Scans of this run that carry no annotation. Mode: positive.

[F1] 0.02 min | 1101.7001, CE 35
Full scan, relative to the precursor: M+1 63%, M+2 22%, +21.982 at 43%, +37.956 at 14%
++++, over 50%: 665.2725
+++, 20 to 50%: 1043.5560
++, 5 to 20%: 484.8409 / 485.5456 / 579.3256 / 607.3693 / 647.1208 / 648.3251 / 666.4928 / 892.0779 / 1070.3262 / 1083.6757 / 1084.4165
+, up to 5%: 339.3538 / 486.4747 / 514.0745 / 518.8591 / 536.5748 / 609.2715 / 645.4041 / 669.7723 / 746.0046 / 874.8807 / 969.5345 / 1015.4791 / 1044.7135

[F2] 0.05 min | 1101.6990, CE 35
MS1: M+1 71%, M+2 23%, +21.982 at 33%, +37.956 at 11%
++++, over 50%: 665.3140
+++, 20 to 50%: 647.2762 / 1043.4020 / 1083.5359
++, 5 to 20%: 485.3276 / 486.3082 / 607.2841 / 891.6208 / 892.3788
+, up to 5%: 339.2027 / 391.3354 / 504.2447 / 514.3183 / 536.2874 / 598.3467 / 632.2795 / 648.3192 / 666.2661 / 745.3202 / 834.3234 / 859.4828 / 970.4592 / 988.4471 / 1084.6632

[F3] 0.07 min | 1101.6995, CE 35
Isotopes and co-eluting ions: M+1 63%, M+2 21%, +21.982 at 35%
++++, over 50%: 665.3165
+++, 20 to 50%: 1043.3729 / 1083.5325
++, 5 to 20%: 485.2752 / 486.2477 / 607.3060 / 647.2781 / 666.3707 / 891.6256 / 892.4060
+, up to 5%: 339.1931 / 391.2094 / 504.3091 / 514.2487 / 536.2325 / 598.3925 / 632.4279 / 648.3660 / 745.2844 / 834.3850 / 859.3623 / 970.4746 / 988.5011 / 1084.7030

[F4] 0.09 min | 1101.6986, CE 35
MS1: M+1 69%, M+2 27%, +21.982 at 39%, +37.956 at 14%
++++, over 50%: 665.2261
+++, 20 to 50%: 647.3205 / 1043.4137 / 1083.5841
++, 5 to 20%: 339.1536 / 485.2749 / 486.2863 / 607.3314 / 648.2769 / 666.3217 / 891.4790 / 892.3729 / 1084.6326
+, up to 5%: 391.2544 / 504.1934 / 514.3058 / 536.2301 / 632.4189 / 745.3242 / 833.8248 / 834.4410 / 859.3580 / 970.3635 / 988.4695 / 1044.6093

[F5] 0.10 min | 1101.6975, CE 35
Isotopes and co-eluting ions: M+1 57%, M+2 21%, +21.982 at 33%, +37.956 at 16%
++++, over 50%: 665.2065
+++, 20 to 50%: 647.2284 / 666.3057 / 1043.4348 / 1083.5505
++, 5 to 20%: 485.2217 / 486.1573 / 607.3022 / 648.2941 / 745.1111 / 834.2643 / 892.3511 / 1044.4756 / 1084.6169
+, up to 5%: 339.1129 / 391.0724 / 504.1618 / 514.1763 / 608.4102 / 619.2910 / 632.3188 / 859.3827 / 874.5557 / 891.3372 / 893.4122 / 971.6072 / 988.4758

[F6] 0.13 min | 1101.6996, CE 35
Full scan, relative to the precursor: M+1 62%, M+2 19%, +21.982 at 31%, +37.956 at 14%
++++, over 50%: 665.3058
+++, 20 to 50%: 647.2905 / 1043.4149 / 1083.5219
++, 5 to 20%: 339.2481 / 485.3096 / 486.2604 / 607.3356 / 834.3284 / 892.3186 / 1084.6029
+, up to 5%: 391.3539 / 504.2444 / 514.3827 / 536.2687 / 598.3314 / 632.3046 / 648.3673 / 666.3488 / 745.3793 / 859.2776 / 891.3025 / 970.4355 / 988.4316

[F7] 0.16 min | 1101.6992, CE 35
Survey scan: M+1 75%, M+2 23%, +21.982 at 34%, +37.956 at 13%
++++, over 50%: 665.2646
+++, 20 to 50%: 647.1617 / 666.3071 / 1043.4463 / 1083.5325
++, 5 to 20%: 485.3288 / 486.3287 / 504.3796 / 607.3350 / 632.2549 / 648.3443 / 834.2063 / 859.4696 / 892.3215 / 1044.5453 / 1084.5999
+, up to 5%: 339.2957 / 391.2454 / 514.2781 / 598.5109 / 745.3017 / 874.2888 / 875.1964 / 891.3525 / 893.3334 / 970.4333 / 988.3593 / 1073.5189

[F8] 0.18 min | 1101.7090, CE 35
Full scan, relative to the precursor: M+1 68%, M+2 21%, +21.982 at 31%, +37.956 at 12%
++++, over 50%: 665.2178
+++, 20 to 50%: 647.2960 / 1043.3967 / 1083.5302
++, 5 to 20%: 339.2318 / 485.3019 / 486.2501 / 607.2753 / 648.3086 / 666.2896 / 745.3336 / 892.3516 / 1084.6418
+, up to 5%: 391.3533 / 504.3425 / 514.2499 / 536.3211 / 598.3528 / 632.2973 / 834.3549 / 859.5052 / 891.3586 / 970.2974 / 971.5566 / 1044.4911

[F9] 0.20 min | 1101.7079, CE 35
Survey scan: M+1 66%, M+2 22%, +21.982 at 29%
++++, over 50%: 665.2839
+++, 20 to 50%: 666.2652 / 1043.4229
++, 5 to 20%: 485.2487 / 486.3398 / 607.3840 / 647.2552 / 892.4695 / 1044.4982 / 1083.8071 / 1084.6600
+, up to 5%: 339.2471 / 391.1490 / 504.2702 / 508.4392 / 648.3705 / 745.3324 / 834.2655 / 859.3031 / 875.4978 / 891.7454 / 988.8253 / 1076.7128 / 1083.1412

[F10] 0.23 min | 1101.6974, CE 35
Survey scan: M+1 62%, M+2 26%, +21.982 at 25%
++++, over 50%: 665.2853
+++, 20 to 50%: 666.3513 / 1043.4430 / 1083.5659
++, 5 to 20%: 339.3051 / 485.2663 / 486.1957 / 607.2696 / 647.2390 / 648.1947 / 891.3253 / 892.3895 / 1084.5759
+, up to 5%: 391.2186 / 504.3492 / 514.2568 / 536.2585 / 598.3508 / 632.2093 / 745.5111 / 834.3639 / 859.3131 / 875.3484 / 970.4274 / 988.3253 / 1044.5663

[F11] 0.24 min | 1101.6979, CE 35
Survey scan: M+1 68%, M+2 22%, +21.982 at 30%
++++, over 50%: 665.2853
+++, 20 to 50%: 1043.4069 / 1083.5997
++, 5 to 20%: 485.2989 / 486.2616 / 607.2883 / 647.2800 / 648.2976 / 666.2898 / 891.4497 / 892.3237 / 1084.5889
+, up to 5%: 339.3455 / 391.1667 / 504.2762 / 514.1166 / 536.2420 / 598.2920 / 632.2866 / 745.3602 / 834.3625 / 859.4006 / 970.4451 / 988.4755 / 1044.5153

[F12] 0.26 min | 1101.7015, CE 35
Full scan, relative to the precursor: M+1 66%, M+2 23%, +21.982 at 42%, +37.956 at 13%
++++, over 50%: 665.2403
+++, 20 to 50%: 647.2731 / 666.3082 / 1043.4363 / 1083.5782
++, 5 to 20%: 339.1388 / 485.2590 / 486.1873 / 607.2679 / 648.2914 / 859.2697 / 891.6228 / 892.4884 / 1044.5623 / 1084.6147
+, up to 5%: 372.3142 / 504.1959 / 514.1497 / 535.8284 / 536.5847 / 598.5681 / 608.2094 / 619.5012 / 632.3158 / 637.3148 / 745.3394 / 746.4749 / 834.2537 / 875.1776 / 893.3562

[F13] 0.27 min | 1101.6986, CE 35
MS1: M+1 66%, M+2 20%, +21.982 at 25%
++++, over 50%: 665.2924
+++, 20 to 50%: 647.3313 / 1043.4434 / 1083.6337
++, 5 to 20%: 339.1758 / 485.3246 / 486.2891 / 607.3336 / 648.2954 / 666.2774 / 891.6080 / 892.4529 / 1084.6985
+, up to 5%: 391.3492 / 504.2815 / 514.2531 / 536.2685 / 598.3811 / 632.3363 / 745.3394 / 834.3138 / 859.5016 / 971.4769 / 988.4943 / 1044.6008 / 1083.0037

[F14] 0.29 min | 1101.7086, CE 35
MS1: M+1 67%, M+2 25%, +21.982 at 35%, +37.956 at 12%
++++, over 50%: 665.3058
+++, 20 to 50%: 647.2714 / 1043.4264 / 1083.5378
++, 5 to 20%: 339.2050 / 485.2701 / 486.1961 / 607.3860 / 648.2523 / 666.2871 / 892.3982 / 1044.4735 / 1084.6168
+, up to 5%: 391.1795 / 504.2795 / 536.3550 / 632.2279 / 745.2687 / 834.3768 / 859.4180 / 891.4165 / 893.3474 / 971.4509 / 988.5885

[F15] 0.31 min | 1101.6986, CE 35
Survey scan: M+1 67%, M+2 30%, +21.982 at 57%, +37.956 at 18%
++++, over 50%: 665.2697
+++, 20 to 50%: 647.2821 / 1043.3903 / 1083.5094
++, 5 to 20%: 485.2790 / 486.2666 / 607.3025 / 666.3691 / 891.5046 / 892.3456
+, up to 5%: 339.3580 / 391.2973 / 504.2683 / 514.2749 / 536.3499 / 598.3868 / 632.2902 / 648.2785 / 745.3536 / 834.3319 / 859.3715 / 970.4325 / 988.4744 / 1084.6542

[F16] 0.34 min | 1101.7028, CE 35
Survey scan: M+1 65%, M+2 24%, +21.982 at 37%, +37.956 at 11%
++++, over 50%: 665.2933
+++, 20 to 50%: 647.2844 / 1043.3975 / 1083.5581
++, 5 to 20%: 485.2973 / 486.2819 / 607.2938 / 834.3573 / 859.3621 / 892.3347
+, up to 5%: 339.2917 / 391.2473 / 504.3353 / 514.3110 / 536.2739 / 598.4082 / 632.3303 / 666.4120 / 745.2797 / 891.2990 / 970.4563 / 988.4050 / 1084.6580

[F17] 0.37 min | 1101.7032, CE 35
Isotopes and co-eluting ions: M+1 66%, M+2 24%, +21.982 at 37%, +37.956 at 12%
++++, over 50%: 665.2544
+++, 20 to 50%: 647.2631 / 1043.3727 / 1083.5250
++, 5 to 20%: 339.1908 / 485.2435 / 486.1452 / 607.2834 / 648.3560 / 666.2429 / 892.3668 / 1044.3749 / 1084.4846
+, up to 5%: 391.3658 / 504.1823 / 514.3053 / 536.3535 / 598.2959 / 632.3815 / 745.2837 / 834.3096 / 859.4818 / 891.5144 / 970.4421 / 971.5302 / 988.3907

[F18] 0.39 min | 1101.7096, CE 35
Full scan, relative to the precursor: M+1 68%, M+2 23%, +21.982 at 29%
++++, over 50%: 665.1970
+++, 20 to 50%: 647.3533 / 666.4087 / 1043.3175 / 1044.5016 / 1083.5901
++, 5 to 20%: 339.2245 / 485.1819 / 486.2053 / 607.2728 / 892.4325 / 893.4388 / 1084.7030
+, up to 5%: 357.1487 / 372.0913 / 487.2506 / 504.3571 / 536.3715 / 598.3831 / 632.3508 / 648.4789 / 664.5455 / 745.7115 / 746.4585 / 834.3997 / 859.3207 / 860.7683 / 875.3821 / 891.3827 / 1073.2767

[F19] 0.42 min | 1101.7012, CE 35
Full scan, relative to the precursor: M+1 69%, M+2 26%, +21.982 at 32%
++++, over 50%: 665.2502
+++, 20 to 50%: 647.3086 / 666.2682 / 1043.3636 / 1083.5504
++, 5 to 20%: 339.1277 / 485.2397 / 486.3079 / 607.2609 / 632.2416 / 648.3131 / 667.3436 / 891.3940 / 892.3834 / 1044.3644 / 1084.5786
+, up to 5%: 391.1647 / 487.2468 / 504.1850 / 536.2645 / 598.2457 / 608.3187 / 633.1835 / 745.3851 / 746.3351 / 834.3732 / 859.2506 / 874.5610 / 893.4440 / 970.4984 / 988.3425 / 1085.5474

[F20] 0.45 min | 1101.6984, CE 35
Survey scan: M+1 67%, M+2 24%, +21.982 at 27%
++++, over 50%: 665.2634
+++, 20 to 50%: 666.3276 / 1043.3231 / 1083.5448
++, 5 to 20%: 485.2210 / 486.2671 / 504.3264 / 607.3049 / 647.3484 / 648.4468 / 892.1824 / 893.4709 / 1044.4648 / 1084.4670
+, up to 5%: 339.2257 / 357.1711 / 391.1913 / 514.3345 / 536.1735 / 608.2225 / 632.3783 / 745.5943 / 746.3271 / 833.7494 / 834.5573 / 859.4199 / 873.3369 / 874.9773 / 891.5092 / 970.3749 / 971.7267 / 1073.5302 / 1077.1510

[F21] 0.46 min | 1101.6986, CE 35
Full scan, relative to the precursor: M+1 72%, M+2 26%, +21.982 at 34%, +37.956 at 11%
++++, over 50%: 665.2920
+++, 20 to 50%: 1043.3864 / 1083.5490
++, 5 to 20%: 485.3784 / 486.3292 / 607.3890 / 647.3270 / 892.3549
+, up to 5%: 339.1877 / 391.2633 / 504.2036 / 514.2759 / 536.3230 / 632.3588 / 648.3289 / 666.2833 / 745.3940 / 834.4299 / 859.4225 / 891.3804 / 988.4187 / 1084.6844

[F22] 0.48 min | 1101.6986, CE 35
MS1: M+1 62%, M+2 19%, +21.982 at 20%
++++, over 50%: 665.2013
+++, 20 to 50%: 647.2371 / 666.2581 / 1043.5431 / 1083.6282
++, 5 to 20%: 485.0646 / 486.2076 / 607.2788 / 632.3490 / 648.3884 / 833.7678 / 891.3289 / 892.3546 / 1044.4414 / 1084.8286
+, up to 5%: 339.2960 / 357.0577 / 372.3996 / 391.1472 / 514.2180 / 518.4641 / 731.5795 / 745.2089 / 746.4342 / 760.2800 / 780.6429 / 830.1592 / 835.3407 / 972.5654 / 988.2168 / 1073.6355

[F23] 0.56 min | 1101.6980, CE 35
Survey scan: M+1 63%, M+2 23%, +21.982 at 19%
++++, over 50%: 665.2430
+++, 20 to 50%: 647.2914 / 1043.3600 / 1083.5481
++, 5 to 20%: 485.2917 / 486.2159 / 607.2570 / 891.5198 / 892.3931
+, up to 5%: 339.1625 / 391.2704 / 504.3619 / 514.2812 / 536.3727 / 598.3561 / 632.2963 / 648.3569 / 666.2623 / 745.3163 / 834.3982 / 859.4178 / 970.4440 / 988.5016 / 1084.5664

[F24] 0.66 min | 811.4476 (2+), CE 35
++++, over 50%: 736.5499
+++, 20 to 50%: 680.0719
++, 5 to 20%: 665.9736 / 680.8215 / 722.2726 / 737.6149 / 788.5192 / 792.9437 / 801.7008 / 1065.4514 / 1164.5497 / 1165.5645
+, up to 5%: 439.0192 / 723.0178 / 727.7004 / 787.7415 / 793.9102 / 994.5095 / 1066.4803 / 1166.5950 / 1221.4985

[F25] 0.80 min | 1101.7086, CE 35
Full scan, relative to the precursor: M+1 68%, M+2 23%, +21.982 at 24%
++++, over 50%: 665.2814
+++, 20 to 50%: 647.2622 / 666.2742 / 1043.3655 / 1083.6184
++, 5 to 20%: 485.2802 / 486.2961 / 607.2975 / 648.3813 / 834.3588 / 892.3313 / 1044.4943 / 1084.5354
+, up to 5%: 339.1674 / 357.2380 / 391.3301 / 504.2094 / 514.2857 / 536.2189 / 608.4174 / 632.3873 / 745.4290 / 859.0751 / 874.3453 / 891.4340 / 893.5425 / 970.3160 / 988.6731

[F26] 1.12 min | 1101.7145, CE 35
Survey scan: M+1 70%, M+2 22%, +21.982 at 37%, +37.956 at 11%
++++, over 50%: 665.2760
+++, 20 to 50%: 647.2545 / 1043.3662 / 1083.5435
++, 5 to 20%: 485.2451 / 486.2407 / 607.2703 / 648.2266 / 666.3126 / 891.5909 / 892.3640 / 1084.5682
+, up to 5%: 339.1660 / 357.2629 / 391.3278 / 504.2855 / 514.2000 / 536.1229 / 598.3524 / 632.2856 / 745.2678 / 834.3812 / 859.3169 / 875.2347 / 970.4087 / 988.4006 / 1044.4092

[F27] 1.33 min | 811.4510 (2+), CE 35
++++, over 50%: 736.3302 / 737.0004
+++, 20 to 50%: 679.7280 / 680.5208 / 1164.5098
++, 5 to 20%: 666.1593 / 722.3098 / 722.9951 / 727.9877 / 738.0364 / 787.7314 / 788.4714 / 793.0663 / 801.7091 / 802.5524 / 994.4684 / 1065.4935 / 1165.5422 / 1221.5618
+, up to 5%: 308.1640 / 421.3125 / 456.3223 / 538.4462 / 666.9763 / 671.9207 / 681.4321 / 682.2928 / 724.0590 / 781.5703 / 789.4932 / 794.2102 / 795.0334 / 1066.4436 / 1067.5317 / 1166.5792 / 1222.6965

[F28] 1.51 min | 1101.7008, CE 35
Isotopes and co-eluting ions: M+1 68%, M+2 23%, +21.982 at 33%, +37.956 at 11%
++++, over 50%: 665.2619
+++, 20 to 50%: 666.4250 / 1043.4377 / 1083.6571
++, 5 to 20%: 485.2527 / 486.2899 / 504.3479 / 607.2800 / 647.2764 / 648.3874 / 745.3185 / 891.5093 / 892.3920 / 988.5249 / 1044.4801 / 1084.7144
+, up to 5%: 339.3515 / 391.3512 / 536.1880 / 608.2988 / 632.3280 / 834.4808 / 859.5298 / 874.6051 / 893.4496 / 970.4042

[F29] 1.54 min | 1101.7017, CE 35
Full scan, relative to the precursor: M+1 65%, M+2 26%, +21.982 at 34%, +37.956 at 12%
++++, over 50%: 665.2289
+++, 20 to 50%: 666.2267 / 1043.4558
++, 5 to 20%: 339.1234 / 485.2418 / 486.1205 / 607.2753 / 647.2841 / 648.3380 / 834.2526 / 891.8722 / 892.4913 / 1044.5750 / 1083.4851 / 1084.6327
+, up to 5%: 391.2452 / 504.3311 / 514.2610 / 536.3806 / 598.3639 / 632.4412 / 745.2825 / 859.4613 / 893.4679 / 970.3998 / 971.5294 / 988.6097

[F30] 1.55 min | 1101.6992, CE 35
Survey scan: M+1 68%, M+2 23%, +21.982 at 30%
++++, over 50%: 665.2122
+++, 20 to 50%: 647.2531 / 666.4163 / 1043.3044 / 1083.6028
++, 5 to 20%: 339.0828 / 485.2299 / 486.3211 / 504.2394 / 607.3490 / 648.3470 / 834.4130 / 891.7711 / 892.4097 / 1044.3792 / 1084.5670
+, up to 5%: 357.1825 / 391.2507 / 514.1817 / 536.2560 / 632.4132 / 746.3380 / 859.4410 / 874.1088 / 970.5359 / 988.3032

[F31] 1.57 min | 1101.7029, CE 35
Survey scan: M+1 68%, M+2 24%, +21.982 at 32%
++++, over 50%: 665.2632
+++, 20 to 50%: 647.2264 / 666.2872 / 1043.3601 / 1083.5071
++, 5 to 20%: 485.2513 / 486.2594 / 607.1636 / 648.1319 / 745.3220 / 834.3901 / 891.3739 / 892.3120 / 1044.5507 / 1084.5165
+, up to 5%: 339.2140 / 391.1791 / 487.2765 / 504.3892 / 514.1877 / 536.3126 / 599.5326 / 632.2181 / 859.1919 / 893.3229 / 988.2770 / 1081.9723

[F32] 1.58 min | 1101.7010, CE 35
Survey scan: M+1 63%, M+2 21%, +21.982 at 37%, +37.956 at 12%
++++, over 50%: 665.2579
+++, 20 to 50%: 666.2289 / 1043.4647 / 1083.5911
++, 5 to 20%: 339.2851 / 485.2490 / 486.2918 / 607.3663 / 647.3122 / 648.4149 / 891.5350 / 892.3140 / 1044.4376 / 1084.6360
+, up to 5%: 357.2149 / 391.3535 / 504.2120 / 514.2625 / 536.0833 / 598.3160 / 632.2623 / 745.3169 / 834.3719 / 859.3311 / 874.4165 / 893.2720 / 970.6139 / 988.4089

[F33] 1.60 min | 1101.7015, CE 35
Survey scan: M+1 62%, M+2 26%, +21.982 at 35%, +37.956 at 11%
++++, over 50%: 665.2332
+++, 20 to 50%: 647.2572 / 1043.3854 / 1083.5281
++, 5 to 20%: 485.2731 / 486.2219 / 607.2634 / 648.2980 / 666.3458 / 891.4194 / 892.3451 / 1084.6735
+, up to 5%: 339.1662 / 391.1854 / 504.3133 / 514.1736 / 598.3539 / 632.2753 / 745.2496 / 834.3419 / 859.4618 / 970.5187 / 1044.4629

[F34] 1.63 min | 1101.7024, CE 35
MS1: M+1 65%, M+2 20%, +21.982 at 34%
++++, over 50%: 665.3033
+++, 20 to 50%: 485.1690 / 647.2781 / 666.3264 / 1043.3840 / 1083.6487
++, 5 to 20%: 486.4719 / 536.2393 / 607.3448 / 632.3903 / 746.1663 / 874.3160 / 892.2811 / 1044.5156 / 1084.7097
+, up to 5%: 367.3546 / 390.8857 / 514.3384 / 518.0967 / 548.3882 / 648.7740 / 683.1981 / 713.2491 / 833.4325 / 834.2173 / 858.6636 / 859.5889 / 891.4484 / 893.0353 / 920.5673 / 989.3424 / 1026.6952 / 1074.8074

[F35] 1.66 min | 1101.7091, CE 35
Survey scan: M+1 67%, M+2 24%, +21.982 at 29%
++++, over 50%: 665.2839
+++, 20 to 50%: 647.3678 / 1043.3987 / 1083.5726
++, 5 to 20%: 339.1762 / 485.3517 / 486.2925 / 607.3883 / 891.6219 / 892.4170
+, up to 5%: 391.2976 / 504.2560 / 514.2903 / 536.4258 / 598.3641 / 632.3517 / 648.3580 / 666.2806 / 745.3715 / 834.4755 / 859.3997 / 970.4432 / 988.4213 / 1084.5736

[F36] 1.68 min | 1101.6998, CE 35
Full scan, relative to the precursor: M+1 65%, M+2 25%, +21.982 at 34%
++++, over 50%: 665.2485
+++, 20 to 50%: 647.2239 / 666.3417 / 1043.4014 / 1083.5411
++, 5 to 20%: 339.1329 / 485.2882 / 486.2173 / 514.2363 / 607.3410 / 632.2416 / 648.3708 / 834.1310 / 891.3983 / 892.3702 / 1044.4169 / 1084.6016
+, up to 5%: 391.2468 / 504.2705 / 536.3463 / 598.2982 / 608.3917 / 745.2469 / 859.3263 / 874.5728 / 893.4780 / 971.5204 / 988.4575

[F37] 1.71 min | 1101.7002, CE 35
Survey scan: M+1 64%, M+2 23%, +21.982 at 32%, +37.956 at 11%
++++, over 50%: 665.2950
+++, 20 to 50%: 647.2826 / 666.3126 / 1043.3729 / 1083.5682
++, 5 to 20%: 485.2930 / 486.3235 / 607.3579 / 648.3890 / 891.4236 / 892.3707 / 1044.4551 / 1084.6337
+, up to 5%: 339.1503 / 391.1279 / 504.3514 / 536.3273 / 598.2023 / 632.2960 / 745.5328 / 834.2103 / 859.2744 / 970.3817 / 988.3933 / 1073.7235

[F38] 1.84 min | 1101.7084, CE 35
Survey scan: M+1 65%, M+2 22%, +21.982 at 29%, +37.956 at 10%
++++, over 50%: 665.2846
+++, 20 to 50%: 647.2975 / 1043.4231 / 1083.4921
++, 5 to 20%: 485.2717 / 486.2556 / 607.2654 / 648.2590 / 666.3146 / 892.3684 / 1084.6647
+, up to 5%: 339.3202 / 391.3508 / 504.3224 / 514.2103 / 536.2004 / 598.4152 / 632.3749 / 745.3126 / 834.2891 / 859.2745 / 874.4346 / 891.3779 / 970.5250 / 988.2990 / 1044.4071

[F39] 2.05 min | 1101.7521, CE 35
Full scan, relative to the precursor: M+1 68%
++++, over 50%: 665.2661
+++, 20 to 50%: 666.3346 / 1043.4718 / 1083.5597
++, 5 to 20%: 485.2699 / 486.2793 / 514.3112 / 607.3765 / 647.2344 / 648.2915 / 892.4504 / 1044.4657 / 1084.3789
+, up to 5%: 372.0605 / 391.3326 / 456.2286 / 487.3161 / 504.1966 / 505.3522 / 536.2234 / 619.1013 / 632.1547 / 712.2878 / 745.2527 / 834.4817 / 859.2958 / 874.4030 / 893.4019 / 970.4176 / 971.4058 / 1042.8687

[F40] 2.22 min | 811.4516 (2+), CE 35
++++, over 50%: 680.0646 / 736.2853 / 737.0568
+++, 20 to 50%: 666.0546 / 788.0822 / 1164.4963
++, 5 to 20%: 680.9016 / 681.5377 / 722.6704 / 723.6305 / 738.0668 / 788.9451 / 793.2469 / 794.0995 / 801.7113 / 994.3821 / 1065.4199 / 1066.4360 / 1165.5183 / 1166.5969 / 1221.6210 / 1222.5748
+, up to 5%: 308.2117 / 421.1174 / 439.0953 / 456.2454 / 538.3625 / 555.2742 / 666.8518 / 671.0316 / 727.7676 / 728.5160 / 795.3195 / 995.4487 / 1067.5400 / 1223.6548

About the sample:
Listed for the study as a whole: Arabidopsis thaliana, blank sample
Acquired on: LTQ-FT (Thermo Fisher Scientific)
Sample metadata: ecotype: Col-0; tissue: leaf; genotype: wild-type
Dataset: Arabidopsis thaliana leaf metabolite analysis
